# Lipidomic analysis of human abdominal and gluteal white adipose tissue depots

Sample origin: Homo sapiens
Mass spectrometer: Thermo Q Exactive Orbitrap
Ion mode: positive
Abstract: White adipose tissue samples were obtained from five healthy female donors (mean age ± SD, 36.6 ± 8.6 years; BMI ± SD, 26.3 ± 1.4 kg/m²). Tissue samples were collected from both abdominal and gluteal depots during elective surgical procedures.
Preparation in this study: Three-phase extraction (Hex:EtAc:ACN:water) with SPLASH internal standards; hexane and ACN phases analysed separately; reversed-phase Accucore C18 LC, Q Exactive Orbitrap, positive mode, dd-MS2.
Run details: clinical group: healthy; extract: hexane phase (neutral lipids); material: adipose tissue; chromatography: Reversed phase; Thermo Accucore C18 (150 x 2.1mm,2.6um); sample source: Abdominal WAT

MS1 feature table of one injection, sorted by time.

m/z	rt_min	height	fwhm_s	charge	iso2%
317.3053	5.17	2.0e5	27	-	-
638.9740	5.17	1.8e5	67	-	-
700.5575	5.17	1.2e5	86	-	-
357.3003	5.17	8.0e4	17	-	-
395.3037	5.17	5.8e4	17	-	-
704.5118	5.22	3.7e5	78	2	-
378.3581	5.22	9.3e4	75	-	-
441.8880	5.22	8.8e4	499	-	-
681.4953	5.27	1.4e6	78	2	-
340.3942	5.27	4.9e5	110	1	-
656.5311	5.27	1.2e5	86	-	-
612.5045	5.27	1.1e5	78	-	-
1168.8514	5.27	9.4e4	62	-	-
571.9316	5.31	1.4e6	70	-	-
660.9870	5.31	1.7e5	67	-	-
1125.8288	5.31	1.1e5	57	-	-
310.3107	5.36	3.3e5	14	-	-
352.2463	5.36	2.0e5	390	-	-
477.0973	5.36	9.8e4	443	-	-
414.8683	5.36	8.7e4	552	-	-
688.4984	5.36	8.2e4	27	-	-
358.1509	5.36	7.8e4	203	-	-
710.5937	5.36	7.3e4	256	-	-
616.4596	5.40	6.2e5	65	-	-
1036.7730	5.40	2.3e5	67	1	-
616.9608	5.40	2.0e5	67	-	-
328.3213	5.40	1.9e5	81	-	-
479.3351	5.40	6.7e4	51	-	-
285.2428	5.40	6.5e4	22	-	-
390.3221	5.40	6.3e4	41	-	-
978.6669	5.45	9.7e5	8	1	-
993.7498	5.45	1.8e5	67	-	-
594.9478	5.45	1.6e5	75	-	-
568.4786	5.45	1.2e5	80	-	-
432.3326	5.45	7.5e4	91	-	-
371.3270	5.45	7.4e4	219	-	-
483.3775	5.49	1.0e6	65	2	-
505.8923	5.49	8.1e5	65	-	-
594.4462	5.49	6.3e5	70	-	-
480.3689	5.49	1.3e5	35	-	-
